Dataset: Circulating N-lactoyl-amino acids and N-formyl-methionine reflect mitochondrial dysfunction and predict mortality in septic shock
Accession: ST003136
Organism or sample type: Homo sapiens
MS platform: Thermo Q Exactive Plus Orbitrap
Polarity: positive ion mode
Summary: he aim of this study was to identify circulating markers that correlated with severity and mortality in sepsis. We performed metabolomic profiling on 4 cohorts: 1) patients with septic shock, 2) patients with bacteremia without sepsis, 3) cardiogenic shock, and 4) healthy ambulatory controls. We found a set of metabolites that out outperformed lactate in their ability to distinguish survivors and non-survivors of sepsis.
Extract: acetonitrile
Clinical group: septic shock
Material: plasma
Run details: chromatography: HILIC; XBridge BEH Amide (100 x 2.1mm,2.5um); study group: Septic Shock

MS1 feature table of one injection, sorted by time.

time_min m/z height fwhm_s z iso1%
2.96 510.259 8.0e4 31 1 30
2.96 100.039 7.6e4 11 - -
2.96 245.186 6.8e4 20 - -
2.96 268.139 5.9e4 11 - -
2.96 526.070 5.6e4 33 - -
2.96 129.066 5.4e4 18 - -
2.96 181.053 5.2e4 12 - -
2.96 162.998 4.9e4 17 - -
2.98 154.061 1.3e6 10 1 6
2.98 324.059 1.1e6 12 1 12
2.98 283.104 1.0e6 11 1 12
2.98 286.104 9.7e5 10 1 12
2.98 414.300 7.8e5 34 1 30
2.98 122.081 5.9e5 19 - -
2.98 185.092 5.1e5 11 1 10
2.98 341.157 4.5e5 11 1 12
2.98 112.051 4.2e5 10 - -
2.98 494.285 3.3e5 13 1 28
2.98 293.147 3.2e5 20 1 13
2.98 221.065 3.1e5 13 - -
2.98 141.139 2.6e5 11 - -
2.98 359.124 2.3e5 21 1 19
2.98 646.319 1.8e5 13 1 39
2.98 188.054 1.8e5 11 - -
2.98 120.044 1.6e5 16 - -
2.98 195.077 1.5e5 19 - -
2.98 107.967 1.2e5 37 - -
2.98 153.041 1.1e5 10 - -
2.98 335.067 1.1e5 17 - -
2.98 386.124 9.9e4 20 - -
2.98 479.229 9.2e4 21 1 34
2.98 430.162 9.0e4 17 - -
2.98 173.078 8.7e4 11 - -
2.98 218.081 8.4e4 21 - -
2.98 140.959 8.3e4 15 - -
2.98 176.043 8.2e4 11 - -
2.98 145.076 7.6e4 18 - -
2.98 490.207 6.1e4 18 - -
2.98 187.108 5.9e4 12 - -
2.98 355.080 5.4e4 10 - -
2.98 312.126 5.3e4 15 - -
2.98 489.246 5.2e4 11 - -
2.98 263.056 5.1e4 12 - -
3.00 389.031 8.1e4 12 - -
3.00 140.053 7.5e4 9 - -
3.00 344.156 5.5e4 7 - -
3.04 321.060 8.3e5 13 1 10
3.04 246.108 3.4e5 10 - -
3.04 202.180 2.2e5 8 - -
3.04 328.212 1.3e5 16 - -
3.04 136.062 1.1e5 13 - -
3.04 173.043 6.8e4 11 - -
3.04 345.042 6.7e4 11 - -
3.06 197.005 1.3e5 15 - -
3.06 218.048 1.3e5 12 - -
3.06 160.133 8.7e4 8 - -
3.06 214.069 7.4e4 7 - -
3.06 190.972 4.9e4 15 - -
3.08 285.100 2.7e5 6 - -
3.08 174.998 2.4e5 15 - -
3.08 101.071 6.8e4 88 - -
3.08 251.083 6.4e4 7 - -
3.08 216.123 5.8e4 11 - -
3.08 453.286 4.9e4 15 - -
3.10 305.197 1.3e6 7 1 16
3.10 269.126 8.3e5 6 1 15
3.10 174.103 2.4e5 7 - -
3.10 200.054 2.2e5 6 - -
3.10 104.992 2.0e5 16 - -
3.10 146.060 1.9e5 6 - -
3.10 257.149 1.9e5 11 - -
3.10 441.124 1.8e5 5 - -
3.10 199.001 1.7e5 23 - -
3.10 83.278 1.1e5 5 - -
3.10 160.025 1.1e5 5 - -
3.10 81.045 1.1e5 105 - -
3.10 128.954 9.2e4 5 - -
3.10 200.997 7.4e4 18 - -
3.10 130.065 7.2e4 10 - -
3.10 528.317 6.1e4 10 - -
3.10 478.208 5.9e4 10 - -
3.10 526.265 5.0e4 18 - -
3.10 220.108 4.9e4 20 - -
3.10 155.070 4.8e4 23 - -
3.10 299.237 4.8e4 8 - -
3.12 295.066 9.8e5 5 - -
3.12 226.069 2.9e5 6 - -
3.12 308.183 2.5e5 8 1 16
3.12 249.151 2.3e5 11 - -
3.12 181.010 1.8e5 5 - -
3.12 267.009 1.7e5 18 - -
3.12 125.071 1.7e5 27 - -
3.12 181.061 1.6e5 11 - -
3.12 85.028 1.6e5 13 - -
3.12 501.100 8.5e4 6 - -
3.12 281.988 8.1e4 5 - -
3.12 111.092 7.0e4 39 - -
3.12 170.060 6.6e4 11 - -
3.12 110.060 5.6e4 8 - -
3.12 247.127 4.9e4 5 - -
